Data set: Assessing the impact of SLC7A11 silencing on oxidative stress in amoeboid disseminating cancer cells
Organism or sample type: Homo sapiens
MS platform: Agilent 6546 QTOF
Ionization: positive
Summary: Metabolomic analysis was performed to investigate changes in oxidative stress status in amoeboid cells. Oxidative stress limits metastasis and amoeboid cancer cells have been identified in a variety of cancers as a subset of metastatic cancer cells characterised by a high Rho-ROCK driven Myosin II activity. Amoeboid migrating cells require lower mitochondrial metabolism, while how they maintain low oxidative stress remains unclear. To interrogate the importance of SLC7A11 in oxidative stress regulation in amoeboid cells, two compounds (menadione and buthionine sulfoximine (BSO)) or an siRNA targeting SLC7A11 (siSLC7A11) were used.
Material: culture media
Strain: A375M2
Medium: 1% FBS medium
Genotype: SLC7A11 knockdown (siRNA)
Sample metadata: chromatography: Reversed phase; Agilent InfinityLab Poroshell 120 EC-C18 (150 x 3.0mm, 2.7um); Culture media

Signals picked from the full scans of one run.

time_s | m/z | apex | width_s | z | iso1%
437 | 125.070 | 9.8e3 | 14 | - | -
437 | 277.137 | 9.7e3 | 7 | - | -
437 | 305.118 | 8.4e3 | 5 | - | -
437 | 242.131 | 8.4e3 | 15 | - | -
437 | 775.341 | 7.9e3 | 5 | - | -
437 | 122.059 | 7.9e3 | 14 | - | -
437 | 557.120 | 7.5e3 | 5 | - | -
437 | 231.131 | 6.8e3 | 11 | - | -
437 | 146.080 | 6.7e3 | 5 | - | -
437 | 653.114 | 5.8e3 | 5 | - | -
437 | 509.152 | 5.6e3 | 8 | - | -
438 | 168.062 | 2.9e4 | 5 | - | -
438 | 196.124 | 2.7e4 | 14 | - | -
438 | 273.106 | 1.6e4 | 7 | 1 | 18
438 | 169.132 | 1.6e4 | 14 | - | -
438 | 166.071 | 1.2e4 | 5 | - | -
438 | 525.130 | 1.2e4 | 6 | - | -
438 | 455.026 | 1.1e4 | 14 | - | -
438 | 487.016 | 1.0e4 | 7 | - | -
438 | 279.064 | 9.8e3 | 14 | - | -
438 | 401.069 | 9.2e3 | 5 | - | -
438 | 295.058 | 7.1e3 | 12 | - | -
438 | 705.082 | 6.2e3 | 8 | - | -
438 | 124.075 | 6.1e3 | 8 | - | -
438 | 285.091 | 5.9e3 | 9 | - | -
438 | 146.059 | 5.8e3 | 5 | - | -
439 | 213.122 | 2.4e4 | 14 | 1 | 18
439 | 262.163 | 2.2e4 | 5 | - | -
439 | 436.140 | 1.1e4 | 9 | - | -
439 | 286.083 | 5.7e3 | 6 | - | -
440 | 186.075 | 1.2e4 | 6 | - | -
440 | 440.138 | 8.4e3 | 5 | - | -
440 | 716.208 | 7.5e3 | 5 | - | -
440 | 292.125 | 7.5e3 | 6 | - | -
440 | 273.142 | 6.4e3 | 5 | - | -
441 | 245.148 | 1.7e4 | 9 | 1 | 17
441 | 634.983 | 1.4e4 | 6 | - | -
441 | 214.926 | 9.8e3 | 8 | - | -
441 | 110.975 | 8.7e3 | 22 | - | -
441 | 153.065 | 8.4e3 | 17 | - | -
